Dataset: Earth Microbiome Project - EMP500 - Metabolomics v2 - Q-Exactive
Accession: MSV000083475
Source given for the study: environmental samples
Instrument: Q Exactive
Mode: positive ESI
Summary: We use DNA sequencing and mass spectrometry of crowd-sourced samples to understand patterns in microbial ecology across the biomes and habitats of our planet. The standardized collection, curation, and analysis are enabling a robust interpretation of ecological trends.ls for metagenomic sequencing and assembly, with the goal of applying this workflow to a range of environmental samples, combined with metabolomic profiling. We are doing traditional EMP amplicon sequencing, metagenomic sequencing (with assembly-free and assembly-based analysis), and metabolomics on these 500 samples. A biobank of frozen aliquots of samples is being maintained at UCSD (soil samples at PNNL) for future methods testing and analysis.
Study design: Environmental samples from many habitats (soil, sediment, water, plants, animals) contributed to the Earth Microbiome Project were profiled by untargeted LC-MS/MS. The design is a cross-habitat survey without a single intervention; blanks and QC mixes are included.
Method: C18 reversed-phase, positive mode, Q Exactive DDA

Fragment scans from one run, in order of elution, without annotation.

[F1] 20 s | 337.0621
mz <- c(132.003, 138.053, 146.019, 160.035, 175.045, 178.009, 203.076, 204.024, 217.056, 221.088, 233.051, 247.067, 279.056, 337.062)
intensity <- c(154, 65, 50, 38, 69, 54, 141, 268, 67, 60, 53, 57, 165, 1000)

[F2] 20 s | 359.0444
mz <- c(62.982, 132.003, 134.019, 138.053, 199.990, 204.024, 255.033, 257.048, 269.048, 287.059, 301.039, 315.054, 339.039, 359.043)
intensity <- c(72, 97, 40, 43, 177, 166, 77, 67, 571, 148, 113, 47, 39, 1000)

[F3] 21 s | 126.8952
mz <- c(54.028, 55.935, 81.045, 83.060, 84.960, 85.051, 85.963, 113.019, 126.895)
intensity <- c(21, 39, 39, 37, 53, 31, 29, 33, 1000)

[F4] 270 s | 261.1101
mz <- c(89.882, 139.985, 261.109)
intensity <- c(57, 71, 1000)

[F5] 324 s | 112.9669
mz <- c(58.066, 71.930, 71.941, 72.937, 89.951, 90.001, 99.006, 107.961, 112.967)
intensity <- c(86, 146, 1000, 60, 208, 112, 61, 51, 93)

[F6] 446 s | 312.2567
mz <- c(60.081, 69.031, 118.026, 312.259)
intensity <- c(200, 52, 65, 1000)

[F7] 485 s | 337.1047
mz <- c(64.978, 200.952, 337.104)
intensity <- c(1000, 154, 310)

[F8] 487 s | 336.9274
mz <- c(64.978, 200.952)
intensity <- c(1000, 139)

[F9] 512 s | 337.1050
mz <- c(64.978, 130.940, 200.951, 337.104)
intensity <- c(1000, 45, 138, 267)

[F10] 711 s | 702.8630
mz <- c(90.977, 158.964, 226.952, 294.938, 362.927)
intensity <- c(520, 626, 1000, 46, 164)

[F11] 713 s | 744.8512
mz <- c(64.978, 90.976, 200.952, 226.953, 336.928, 404.914, 696.247)
intensity <- c(504, 48, 1000, 56, 202, 120, 44)

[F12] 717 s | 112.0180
mz <- c(70.942, 88.004, 88.952, 89.002, 98.007, 106.963)
intensity <- c(569, 51, 359, 1000, 463, 86)

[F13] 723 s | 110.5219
mz <- c(77.999, 87.004, 88.004, 90.948, 96.009, 97.010)
intensity <- c(180, 1000, 192, 43, 68, 74)

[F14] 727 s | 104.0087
mz <- c(60.987, 62.929, 78.997, 97.008, 99.003)
intensity <- c(40, 266, 125, 1000, 77)
